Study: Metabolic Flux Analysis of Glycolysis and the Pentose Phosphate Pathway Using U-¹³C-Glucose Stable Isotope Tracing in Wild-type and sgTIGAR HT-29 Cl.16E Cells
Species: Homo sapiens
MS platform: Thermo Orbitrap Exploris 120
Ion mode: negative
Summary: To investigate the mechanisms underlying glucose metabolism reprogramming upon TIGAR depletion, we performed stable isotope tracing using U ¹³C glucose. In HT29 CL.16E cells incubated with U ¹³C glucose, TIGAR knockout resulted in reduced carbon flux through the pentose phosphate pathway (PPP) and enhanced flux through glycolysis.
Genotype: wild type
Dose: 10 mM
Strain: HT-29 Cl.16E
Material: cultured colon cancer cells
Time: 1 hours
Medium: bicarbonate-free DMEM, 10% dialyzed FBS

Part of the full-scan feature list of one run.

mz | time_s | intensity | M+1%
168.9894 | 97 | 1.3e6 | -
986.9713 | 97 | 3.0e5 | -
231.9435 | 97 | 1.7e6 | -
149.9131 | 97 | 2.2e5 | -
200.9085 | 97 | 2.2e5 | -
162.9138 | 97 | 2.0e5 | -
748.0129 | 97 | 6.0e5 | 17
832.9904 | 97 | 6.0e5 | 17
417.8726 | 97 | 4.7e5 | -
763.9865 | 97 | 1.9e5 | -
486.8762 | 98 | 1.1e6 | -
732.0389 | 98 | 1.0e6 | -
656.8314 | 98 | 6.1e5 | -
741.8091 | 98 | 4.6e5 | -
757.7828 | 98 | 4.0e5 | -
128.0354 | 98 | 2.7e5 | -
74.0248 | 98 | 2.2e5 | -
578.0577 | 98 | 2.2e5 | -
334.9780 | 98 | 8.6e5 | 9
817.0166 | 98 | 7.5e5 | 21
672.8054 | 98 | 5.6e5 | -
688.7792 | 98 | 2.4e5 | -
773.7568 | 98 | 2.3e5 | -
826.7866 | 98 | 2.2e5 | -
88.0404 | 98 | 2.3e5 | -
171.8853 | 99 | 3.4e5 | -
158.0823 | 99 | 2.4e5 | -
217.8783 | 99 | 2.1e5 | -
73.0295 | 99 | 2.9e5 | -
153.0670 | 99 | 4.9e5 | -
85.0295 | 100 | 3.4e5 | -
129.0194 | 100 | 2.5e5 | -
112.0517 | 100 | 3.9e5 | -
158.0823 | 101 | 3.6e5 | 11
153.0670 | 101 | 5.7e5 | 9
158.0823 | 101 | 3.9e5 | 10
235.0700 | 101 | 4.7e5 | 11
238.0446 | 102 | 5.5e5 | -
116.9286 | 103 | 4.4e5 | -
143.9915 | 103 | 3.9e5 | -
119.9470 | 104 | 3.3e5 | -
143.9915 | 105 | 4.4e5 | -
101.0608 | 105 | 2.7e5 | -
263.0286 | 106 | 1.8e5 | -
178.0509 | 106 | 5.2e5 | -
178.0510 | 107 | 4.9e5 | -
143.9915 | 108 | 4.5e5 | -
168.9894 | 108 | 9.5e5 | -
178.0510 | 109 | 3.8e5 | -
119.9470 | 110 | 3.0e5 | -
143.9915 | 110 | 4.4e5 | -
152.0295 | 110 | 2.3e5 | -
136.0074 | 111 | 4.8e5 | 5
163.0183 | 112 | 6.4e5 | 5
236.0037 | 112 | 5.3e5 | 7
108.0204 | 112 | 3.3e5 | -
247.9959 | 112 | 2.2e5 | -
119.9470 | 114 | 2.2e5 | -
143.9915 | 114 | 4.8e5 | -
186.1136 | 115 | 4.2e5 | 12
87.0451 | 116 | 2.1e5 | -
114.0561 | 116 | 1.8e5 | -
117.0558 | 117 | 2.3e5 | -
143.9915 | 117 | 4.7e5 | -
87.0451 | 117 | 2.3e5 | -
101.0608 | 117 | 2.0e5 | -
168.9894 | 118 | 8.2e5 | -
119.9470 | 118 | 2.2e5 | -
143.9915 | 119 | 5.1e5 | -
168.9894 | 120 | 8.0e5 | -
267.0735 | 121 | 5.4e5 | 14
272.0903 | 121 | 2.0e5 | 25
165.0768 | 121 | 2.0e5 | 8
223.0201 | 121 | 2.9e5 | 9
119.9470 | 121 | 2.4e5 | -
143.9915 | 123 | 5.7e5 | -
119.9470 | 123 | 2.5e5 | -
116.9725 | 125 | 1.9e5 | -
89.0244 | 126 | 2.2e5 | -
283.0286 | 126 | 2.0e5 | -
305.0231 | 126 | 4.5e5 | 10
143.9915 | 127 | 6.0e5 | -
89.0244 | 127 | 2.5e5 | -
119.9470 | 127 | 2.4e5 | -
387.0262 | 127 | 3.3e5 | -
217.0030 | 127 | 1.0e6 | -
119.9470 | 128 | 2.4e5 | -
165.0750 | 129 | 7.2e5 | -
143.0462 | 130 | 3.7e5 | -
148.0485 | 130 | 2.1e5 | -
160.9355 | 130 | 3.6e5 | -
130.0510 | 130 | 4.1e5 | -
164.0664 | 130 | 1.9e5 | -
168.9894 | 131 | 7.9e5 | -
410.0809 | 131 | 3.9e5 | -
143.0462 | 131 | 1.2e6 | -
144.0666 | 131 | 2.2e5 | -
328.0779 | 132 | 2.7e5 | 19
306.0834 | 132 | 3.8e5 | 19
597.1419 | 132 | 3.6e5 | 34
493.1443 | 132 | 1.8e5 | 39
222.0303 | 132 | 6.4e5 | 13
367.1065 | 132 | 4.4e5 | 21
103.0401 | 132 | 4.4e5 | -
322.0609 | 132 | 2.5e5 | 17
807.2575 | 132 | 1.8e5 | 44
340.0335 | 132 | 1.8e5 | 19
538.1936 | 132 | 5.7e5 | 33
620.1966 | 132 | 5.5e5 | 32
112.0517 | 132 | 4.3e5 | -
165.0689 | 132 | 1.9e5 | -
143.0463 | 133 | 1.8e6 | 7
433.1357 | 133 | 9.0e5 | 27
72.0091 | 133 | 8.5e5 | -
203.0866 | 133 | 3.4e5 | -
221.1135 | 133 | 2.2e5 | -
280.0125 | 133 | 2.0e5 | -
636.1705 | 133 | 1.8e5 | 36
515.1388 | 133 | 6.3e5 | -
411.1411 | 133 | 2.4e5 | 38
702.1997 | 133 | 3.4e5 | -
234.0813 | 133 | 2.2e5 | -
247.0781 | 134 | 4.4e5 | -
115.0401 | 134 | 3.7e5 | -
130.0874 | 134 | 2.6e5 | -
516.1423 | 134 | 1.8e5 | -
73.0295 | 134 | 2.4e5 | -
492.0841 | 135 | 2.8e5 | -
305.0231 | 136 | 2.5e5 | -
212.0904 | 136 | 4.0e5 | -
215.0650 | 138 | 1.5e6 | -
317.1483 | 138 | 6.7e5 | 15
209.1547 | 138 | 5.6e5 | -
243.0623 | 139 | 7.9e5 | 11
188.0459 | 139 | 4.5e5 | -
153.0306 | 139 | 2.6e5 | -
215.0649 | 139 | 1.8e6 | 8
116.9286 | 139 | 5.2e5 | -
89.0244 | 139 | 3.4e5 | -
202.0788 | 139 | 8.2e5 | -
208.0649 | 139 | 8.0e5 | 9
272.0990 | 139 | 5.9e5 | -
267.0908 | 139 | 2.1e5 | -
441.1532 | 139 | 1.8e5 | 33
365.1669 | 140 | 9.1e5 | -
447.1701 | 140 | 7.6e5 | 19
436.2405 | 140 | 4.6e5 | 24
299.1379 | 140 | 4.4e5 | 15
288.0766 | 140 | 4.3e5 | -
203.0866 | 140 | 3.8e5 | -
600.2467 | 140 | 3.8e5 | -
359.1500 | 140 | 2.9e5 | 22
425.1756 | 140 | 2.3e5 | -
641.0906 | 140 | 2.2e5 | -
298.1296 | 140 | 2.0e5 | -
265.1480 | 140 | 1.9e5 | -
449.1937 | 140 | 1.8e5 | -
377.1226 | 140 | 1.8e5 | -
343.1724 | 140 | 4.4e5 | 18
378.1205 | 140 | 3.1e5 | -
253.1446 | 140 | 2.8e5 | -
88.0404 | 140 | 2.8e5 | -
313.0977 | 140 | 2.5e5 | -
246.0282 | 140 | 1.8e5 | -
463.1440 | 140 | 1.8e5 | -
307.0472 | 140 | 1.9e5 | -
518.2436 | 140 | 6.1e5 | 25
682.2496 | 140 | 2.0e5 | 32
529.1732 | 141 | 5.1e5 | -
112.0517 | 141 | 4.1e5 | -
294.0935 | 141 | 2.7e5 | 17
293.1755 | 141 | 2.2e5 | -
190.0430 | 141 | 2.0e5 | -
611.1761 | 141 | 1.8e5 | -
114.0561 | 141 | 4.6e5 | 9
101.0608 | 141 | 2.1e5 | -
168.9894 | 142 | 6.7e5 | -
376.0965 | 142 | 3.6e5 | -
85.0043 | 142 | 5.5e5 | -
178.0509 | 142 | 4.2e5 | -
458.0997 | 143 | 2.4e5 | -
143.9915 | 144 | 4.6e5 | -
119.9470 | 144 | 2.7e5 | -
116.9725 | 144 | 1.9e5 | -
387.0262 | 145 | 2.3e5 | -
217.0030 | 145 | 1.1e6 | -
112.0517 | 145 | 3.5e5 | -
223.0201 | 145 | 2.2e5 | -
305.0231 | 146 | 3.5e5 | 11
181.0506 | 146 | 2.4e5 | 11
143.9915 | 147 | 3.8e5 | -
216.9901 | 147 | 8.5e5 | -
214.0155 | 148 | 5.1e5 | 9
287.0142 | 148 | 2.6e5 | -
212.0904 | 148 | 1.5e6 | -
166.0179 | 148 | 9.3e5 | -
164.0717 | 148 | 6.3e5 | -
112.0517 | 149 | 4.0e5 | -
143.9915 | 149 | 2.9e5 | -
188.0459 | 149 | 2.6e5 | -
